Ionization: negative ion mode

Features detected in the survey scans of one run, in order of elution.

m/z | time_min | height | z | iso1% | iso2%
190.050 | 3.72 | 1.3e1 | - | - | -
103.923 | 3.72 | 9.1e0 | - | - | -
351.122 | 3.73 | 6.5e1 | - | - | -
102.950 | 3.73 | 2.9e1 | - | - | -
118.994 | 3.73 | 9.9e0 | - | - | -
941.044 | 3.74 | 1.1e1 | - | - | -
1479.423 | 3.75 | 4.5e1 | - | - | -
501.123 | 3.75 | 4.3e1 | - | - | -
938.064 | 3.75 | 3.7e1 | - | - | -
836.126 | 3.75 | 2.3e1 | - | - | -
766.161 | 3.75 | 1.6e1 | - | - | -
224.062 | 3.75 | 1.5e1 | - | - | -
892.025 | 3.75 | 1.5e1 | - | - | -
1134.297 | 3.75 | 6.6e1 | 1 | 45 | -
857.145 | 3.75 | 6.2e1 | - | - | -
763.167 | 3.75 | 4.9e1 | - | - | -
795.128 | 3.75 | 2.5e1 | - | - | -
855.166 | 3.75 | 2.0e1 | - | - | -
785.172 | 3.75 | 1.7e1 | - | - | -
593.144 | 3.76 | 4.0e1 | 1 | 55 | -
359.011 | 3.78 | 5.3e1 | - | - | -
101.024 | 3.78 | 2.0e1 | - | - | -
361.012 | 3.78 | 1.4e1 | - | - | -
455.090 | 3.79 | 2.1e1 | - | - | -
134.990 | 3.79 | 7.1e0 | - | - | -
514.166 | 3.81 | 5.6e1 | - | - | -
583.211 | 3.81 | 4.4e1 | - | - | -
811.295 | 3.82 | 5.7e1 | - | - | -
466.086 | 3.82 | 3.8e1 | - | - | -
389.127 | 3.83 | 4.5e1 | - | - | -
536.003 | 3.83 | 4.2e1 | - | - | -
784.146 | 3.83 | 2.7e1 | - | - | -
388.119 | 3.84 | 6.8e1 | - | - | -
924.085 | 3.84 | 4.6e1 | - | - | -
116.931 | 3.84 | 4.4e1 | - | - | -
534.027 | 3.84 | 3.0e1 | - | - | -
925.103 | 3.84 | 2.5e1 | - | - | -
879.155 | 3.84 | 2.0e1 | - | - | -
511.981 | 3.84 | 2.0e1 | - | - | -
584.956 | 3.84 | 1.7e1 | - | - | -
206.979 | 3.84 | 1.2e1 | - | - | -
607.167 | 3.85 | 6.8e1 | - | - | -
860.133 | 3.85 | 5.2e1 | - | - | -
484.038 | 3.85 | 5.0e1 | - | - | -
1181.292 | 3.85 | 3.7e1 | - | - | -
515.069 | 3.85 | 3.3e1 | - | - | -
733.272 | 3.85 | 2.0e1 | - | - | -
113.027 | 3.85 | 1.7e1 | - | - | -
388.434 | 3.85 | 1.7e1 | - | - | -
161.048 | 3.85 | 1.5e1 | - | - | -
859.130 | 3.85 | 1.4e1 | - | - | -
485.039 | 3.86 | 6.8e1 | - | - | -
427.109 | 3.86 | 5.7e1 | - | - | -
841.189 | 3.86 | 5.2e1 | - | - | -
901.164 | 3.86 | 2.0e1 | - | - | -
525.021 | 3.86 | 1.8e1 | - | - | -
455.098 | 3.86 | 1.7e1 | - | - | -
492.100 | 3.86 | 4.7e1 | - | - | -
646.965 | 3.86 | 3.6e1 | - | - | -
527.037 | 3.86 | 2.6e1 | - | - | -
581.190 | 3.88 | 5.2e1 | - | - | -
102.950 | 3.89 | 1.7e1 | - | - | -
595.183 | 3.89 | 9.1e0 | - | - | -
183.015 | 3.90 | 1.3e1 | - | - | -
146.941 | 3.90 | 1.1e1 | - | - | -
502.053 | 3.91 | 1.8e1 | - | - | -
863.158 | 3.92 | 2.9e1 | - | - | -
558.031 | 3.92 | 1.2e1 | - | - | -
476.052 | 3.93 | 5.6e1 | - | - | -
627.945 | 3.93 | 5.5e1 | - | - | -
519.034 | 3.93 | 3.9e1 | - | - | -
909.179 | 3.93 | 1.4e1 | - | - | -
344.898 | 3.93 | 1.2e1 | - | - | -
475.048 | 3.94 | 6.1e1 | - | - | -
877.180 | 3.94 | 5.0e1 | - | - | -
879.178 | 3.94 | 4.9e1 | - | - | -
259.014 | 3.94 | 4.5e1 | - | - | -
152.897 | 3.94 | 3.1e1 | - | - | -
855.160 | 3.94 | 2.2e1 | - | - | -
891.161 | 3.94 | 2.2e1 | - | - | -
981.099 | 3.94 | 2.1e1 | - | - | -
784.140 | 3.94 | 1.6e1 | - | - | -
629.939 | 3.94 | 1.5e1 | - | - | -
889.140 | 3.95 | 1.1e1 | - | - | -
720.920 | 3.95 | 8.8e0 | - | - | -
117.928 | 3.95 | 7.5e0 | - | - | -
1030.242 | 3.96 | 2.9e1 | - | - | -
372.044 | 3.96 | 2.0e1 | - | - | -
895.198 | 3.97 | 9.1e0 | - | - | -
193.057 | 3.97 | 3.1e1 | - | - | -
887.142 | 3.97 | 1.6e1 | - | - | -
102.953 | 3.98 | 2.2e1 | - | - | -
221.082 | 3.98 | 1.6e1 | - | - | -
1048.208 | 3.98 | 1.3e1 | - | - | -
439.036 | 3.99 | 5.0e1 | - | - | -
455.088 | 3.99 | 4.0e1 | - | - | -
325.096 | 3.99 | 3.4e1 | - | - | -
607.152 | 3.99 | 1.9e1 | - | - | -
358.129 | 3.99 | 1.6e1 | - | - | -
734.146 | 4.00 | 5.9e1 | - | - | -
